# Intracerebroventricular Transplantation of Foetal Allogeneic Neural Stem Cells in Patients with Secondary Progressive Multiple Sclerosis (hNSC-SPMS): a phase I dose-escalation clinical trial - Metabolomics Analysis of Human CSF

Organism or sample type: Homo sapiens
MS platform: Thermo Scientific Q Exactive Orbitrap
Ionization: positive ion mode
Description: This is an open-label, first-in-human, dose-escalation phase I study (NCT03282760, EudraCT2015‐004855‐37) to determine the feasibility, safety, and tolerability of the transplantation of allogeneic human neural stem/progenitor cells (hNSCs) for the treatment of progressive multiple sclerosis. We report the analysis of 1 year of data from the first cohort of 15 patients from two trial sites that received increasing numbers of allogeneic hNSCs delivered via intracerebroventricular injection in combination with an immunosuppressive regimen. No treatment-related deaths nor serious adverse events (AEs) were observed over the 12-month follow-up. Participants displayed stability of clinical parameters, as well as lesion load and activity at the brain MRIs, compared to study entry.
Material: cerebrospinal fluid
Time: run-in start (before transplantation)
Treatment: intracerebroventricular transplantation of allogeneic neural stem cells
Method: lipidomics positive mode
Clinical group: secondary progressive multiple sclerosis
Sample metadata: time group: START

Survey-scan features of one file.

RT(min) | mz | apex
1.94 | 308.0257 | 2.4e5
1.94 | 230.9805 | 2.2e5
1.94 | 266.0691 | 2.2e5
1.94 | 212.0807 | 2.2e5
1.94 | 433.0834 | 2.0e5
1.94 | 159.0327 | 1.5e5
1.94 | 360.1196 | 1.2e5
1.94 | 194.0298 | 1.1e5
1.94 | 286.0089 | 1.0e5
1.94 | 171.0313 | 9.7e4
1.94 | 194.0704 | 8.2e4
1.94 | 234.0066 | 7.9e4
1.94 | 248.9810 | 7.1e4
1.94 | 644.1886 | 6.3e4
1.94 | 295.1749 | 5.6e4
1.96 | 745.2179 | 2.4e5
1.96 | 709.1479 | 2.2e5
1.96 | 746.2192 | 2.0e5
1.96 | 710.1478 | 1.9e5
1.96 | 489.0544 | 9.1e4
1.96 | 335.2936 | 8.0e4
1.98 | 605.1778 | 2.6e5
1.98 | 561.0970 | 2.6e5
1.98 | 344.9766 | 2.1e5
1.98 | 374.3020 | 2.0e5
1.98 | 410.3741 | 1.8e5
1.98 | 523.0686 | 1.7e5
1.98 | 382.0436 | 1.7e5
1.98 | 488.1679 | 9.8e4
1.98 | 324.9859 | 9.4e4
1.98 | 444.3796 | 9.1e4
1.98 | 358.0503 | 7.7e4
1.98 | 423.2139 | 5.4e4
2.00 | 471.0598 | 1.5e5
2.00 | 361.0068 | 7.9e4
2.00 | 419.0848 | 5.9e4
2.02 | 449.0788 | 2.8e5
2.02 | 420.1532 | 2.7e5
2.02 | 531.2740 | 1.6e5
2.02 | 263.2365 | 1.6e5
2.02 | 334.3104 | 1.2e5
2.02 | 245.2261 | 7.3e4
2.02 | 412.0932 | 6.1e4
2.04 | 589.3276 | 2.5e5
2.06 | 655.1317 | 2.5e5
2.06 | 654.1199 | 7.5e4
2.06 | 540.4469 | 7.5e4
2.06 | 485.2727 | 5.3e4
2.06 | 269.2106 | 4.6e4
2.08 | 441.2247 | 5.4e4
2.08 | 479.3198 | 5.1e4
2.10 | 524.3707 | 1.6e5
2.10 | 377.1956 | 9.8e4
2.12 | 387.3098 | 2.5e5
2.12 | 452.3943 | 9.6e4
2.12 | 326.0937 | 6.0e4
2.14 | 412.3885 | 2.2e5
2.14 | 778.2089 | 1.9e5
2.14 | 779.2119 | 1.8e5
2.14 | 724.4082 | 1.8e5
2.14 | 819.2359 | 1.6e5
2.14 | 257.2665 | 1.4e5
2.14 | 659.2870 | 1.2e5
2.14 | 674.4615 | 1.0e5
2.14 | 341.3053 | 6.3e4
2.14 | 297.2783 | 6.1e4
2.14 | 274.2734 | 5.3e4
2.16 | 371.2957 | 1.7e5
2.16 | 342.0539 | 1.4e5
2.16 | 319.2995 | 1.4e5
2.16 | 612.2160 | 1.1e5
2.16 | 554.5313 | 9.3e4
2.16 | 266.9884 | 8.1e4
2.18 | 210.9905 | 1.6e5
2.18 | 526.0943 | 1.5e5
2.18 | 339.0388 | 1.2e5
2.18 | 268.9954 | 1.2e5
2.18 | 610.2382 | 1.2e5
2.18 | 619.1398 | 1.1e5
2.18 | 563.1653 | 8.7e4
2.18 | 148.0650 | 8.5e4
2.18 | 283.0389 | 6.9e4
2.18 | 343.0497 | 6.7e4
2.18 | 228.0385 | 6.2e4
2.18 | 270.9749 | 5.0e4
2.18 | 244.1026 | 3.8e4
2.20 | 475.0026 | 2.8e5
2.20 | 167.0553 | 2.7e5
2.20 | 281.0425 | 1.9e5
2.20 | 655.1950 | 1.6e5
2.20 | 507.0653 | 1.6e5
2.20 | 429.2522 | 1.1e5
2.20 | 554.8088 | 6.3e4
2.20 | 372.8437 | 5.1e4
2.22 | 331.2836 | 2.6e5
2.22 | 265.2524 | 1.5e5
2.22 | 247.2417 | 6.8e4
2.22 | 345.0676 | 4.7e4
2.24 | 693.1377 | 2.5e5
2.24 | 239.1487 | 4.1e4
